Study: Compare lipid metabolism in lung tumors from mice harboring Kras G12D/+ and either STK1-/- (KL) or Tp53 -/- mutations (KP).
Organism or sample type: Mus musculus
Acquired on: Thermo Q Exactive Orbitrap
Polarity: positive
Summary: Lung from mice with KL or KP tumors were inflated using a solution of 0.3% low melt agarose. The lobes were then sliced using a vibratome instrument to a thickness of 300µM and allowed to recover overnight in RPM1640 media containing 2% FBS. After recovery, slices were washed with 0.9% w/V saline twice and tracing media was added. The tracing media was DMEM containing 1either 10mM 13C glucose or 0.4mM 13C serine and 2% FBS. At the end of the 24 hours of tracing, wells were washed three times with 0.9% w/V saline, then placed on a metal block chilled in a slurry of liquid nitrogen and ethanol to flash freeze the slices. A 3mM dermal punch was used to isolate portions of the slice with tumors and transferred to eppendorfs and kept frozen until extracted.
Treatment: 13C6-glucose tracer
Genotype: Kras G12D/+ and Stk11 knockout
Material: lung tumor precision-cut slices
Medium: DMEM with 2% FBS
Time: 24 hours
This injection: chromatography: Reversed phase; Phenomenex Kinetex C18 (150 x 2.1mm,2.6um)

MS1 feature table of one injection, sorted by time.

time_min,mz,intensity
13.50,874.669,2.7e6
13.50,576.587,2.3e6
13.50,570.567,2.3e6
13.50,580.601,2.3e6
13.50,597.577,2.2e6
13.50,774.601,1.8e6
13.50,572.574,1.6e6
13.50,579.597,1.5e6
13.50,596.574,1.5e6
13.50,605.604,1.4e6
13.50,852.745,1.3e6
13.50,612.628,9.8e5
13.50,594.567,8.4e5
13.51,566.553,7.1e6
13.51,564.547,6.0e6
13.51,562.540,4.4e6
13.51,917.701,3.0e6
13.51,563.543,2.6e6
13.51,560.534,2.5e6
13.51,572.524,2.3e6
13.51,578.594,2.2e6
13.51,603.599,2.1e6
13.51,863.771,2.0e6
13.51,561.537,1.9e6
13.51,558.527,1.8e6
13.51,559.530,1.6e6
13.51,613.631,1.5e6
13.51,582.607,1.3e6
13.51,611.624,1.2e6
13.51,927.764,1.2e6
13.51,615.638,1.2e6
13.51,573.577,1.1e6
13.51,595.571,1.0e6
13.51,609.618,9.7e5
13.51,607.611,9.7e5
13.52,880.775,4.7e6
13.52,574.580,2.3e6
13.52,831.744,1.5e6
13.52,850.633,8.5e5
13.52,593.564,8.3e5
13.53,544.530,1.4e6
13.53,624.556,1.2e6
13.53,853.747,8.6e5
13.54,819.704,5.7e6
13.54,821.711,2.3e6
13.54,794.707,1.2e6
13.54,756.635,1.1e6
13.54,888.802,8.6e5
13.54,874.696,8.4e5
13.54,775.605,8.1e5
13.54,862.768,7.0e6
13.54,509.493,2.7e6
13.54,819.659,2.4e6
13.54,527.503,2.1e6
13.54,600.520,1.1e6
13.54,802.660,8.2e5
13.55,800.653,3.5e6
13.55,893.681,1.5e6
13.55,795.655,1.3e6
13.56,645.545,1.4e6
13.57,956.865,2.0e6
13.58,758.651,2.4e6
13.58,961.796,2.2e6
13.58,801.657,2.0e6
13.58,794.652,2.0e6
13.58,568.530,1.4e6
13.59,974.750,5.7e6
13.59,958.785,1.0e6
13.59,1050.773,8.5e5
13.60,912.783,2.4e6
13.60,842.710,2.2e6
13.60,579.582,1.1e6
13.61,644.551,4.8e6
13.61,855.741,2.4e6
13.61,1001.817,3.8e6
13.61,908.769,3.8e6
13.61,962.799,1.1e6
13.62,850.669,7.1e6
13.62,911.780,4.5e6
13.62,833.711,2.0e6
13.62,878.760,1.8e6
13.62,910.778,1.0e6
13.62,830.635,8.9e5
13.63,647.501,8.1e6
13.63,800.617,3.9e6
13.63,861.682,2.5e6
13.64,712.588,2.2e6
13.64,654.545,1.2e6
13.64,621.525,1.1e6
13.64,795.706,1.0e6
13.64,663.475,1.0e6
13.64,632.561,9.9e5
13.64,715.597,8.8e5
13.65,832.241,4.4e6
13.65,909.773,2.5e6
13.65,848.616,1.8e6
13.65,970.726,1.7e6
13.65,879.763,1.3e6
13.65,623.593,9.7e5
13.65,598.604,9.5e5
13.66,996.801,6.5e6
13.66,793.699,2.5e6
13.66,711.613,1.9e6
13.66,592.569,1.5e6
13.67,617.512,6.3e6
13.67,595.530,5.1e6
13.67,733.595,3.4e6
13.67,620.522,3.3e6
13.67,598.540,3.0e6
13.67,596.598,2.3e6
13.67,648.555,1.6e6
13.67,627.606,1.6e6
13.67,594.576,1.3e6
13.67,625.600,1.3e6
13.67,590.563,1.2e6
13.67,705.661,1.1e6
13.67,633.486,1.1e6
13.67,1314.202,9.4e5
13.67,588.556,8.5e5
13.67,788.543,8.3e5
13.68,1002.821,1.5e6
13.68,610.592,1.5e6
13.68,684.569,1.2e6
13.68,667.527,1.1e6
13.68,650.626,2.3e6
13.68,845.674,2.3e6
13.68,645.545,1.9e6
13.68,1292.220,1.1e6
13.68,1523.333,8.6e5
13.68,591.566,8.5e5
13.69,890.663,4.8e6
13.69,997.805,4.5e6
13.69,826.669,3.6e6
13.70,553.519,3.7e6
13.70,1076.789,1.9e6
13.70,1002.774,1.2e6
13.71,535.509,3.8e6
13.71,570.546,3.8e6
13.71,874.633,2.8e6
13.71,927.820,1.9e6
13.71,834.790,1.6e6
13.71,917.733,9.0e5
13.71,858.791,8.8e5
13.72,827.672,1.8e6
13.72,823.667,1.6e6
13.72,900.685,1.2e6
13.72,826.737,1.0e6
13.72,895.707,9.1e5
13.73,917.682,4.6e6
13.73,554.523,1.8e6
13.73,829.747,1.7e6
13.73,856.746,1.5e6
13.73,867.719,9.7e5
13.74,824.617,5.0e6
13.74,669.545,4.4e6
13.74,880.797,1.8e6
13.74,827.741,1.8e6
13.74,799.686,1.5e6
13.74,833.760,1.2e6
13.74,991.818,9.0e5
13.74,672.555,8.7e5
13.74,846.678,9.1e5
13.75,622.613,2.8e6
13.75,651.535,2.5e6
13.75,691.527,2.3e6
13.75,825.734,1.5e6
13.76,916.679,8.2e6
13.76,798.682,2.1e6
13.76,918.685,1.7e6
13.76,882.804,1.7e6
13.76,828.744,1.2e6
13.77,772.666,6.4e6
13.77,623.501,6.1e6
13.77,665.490,4.2e6
13.77,670.549,1.7e6
13.77,745.693,1.6e6
13.77,705.568,1.5e6
13.77,889.828,1.0e6
13.77,1079.946,9.4e5
13.78,655.603,7.3e6
13.78,668.561,5.8e6
13.78,893.701,2.8e6
13.78,1052.789,1.5e6
13.78,703.561,1.4e6
13.78,623.617,1.3e6
13.78,745.595,1.1e6
13.78,693.603,9.9e5
13.78,740.523,9.6e5
13.78,788.544,9.1e5
13.78,766.655,8.4e5
13.78,730.539,8.1e5
13.79,666.639,3.6e6
13.79,751.714,1.1e6
13.80,762.603,2.6e6
13.81,866.664,7.4e6
13.81,877.689,2.0e6
13.82,887.820,2.2e6
13.82,956.757,1.6e6
13.82,749.706,1.2e6
13.82,807.574,1.0e6
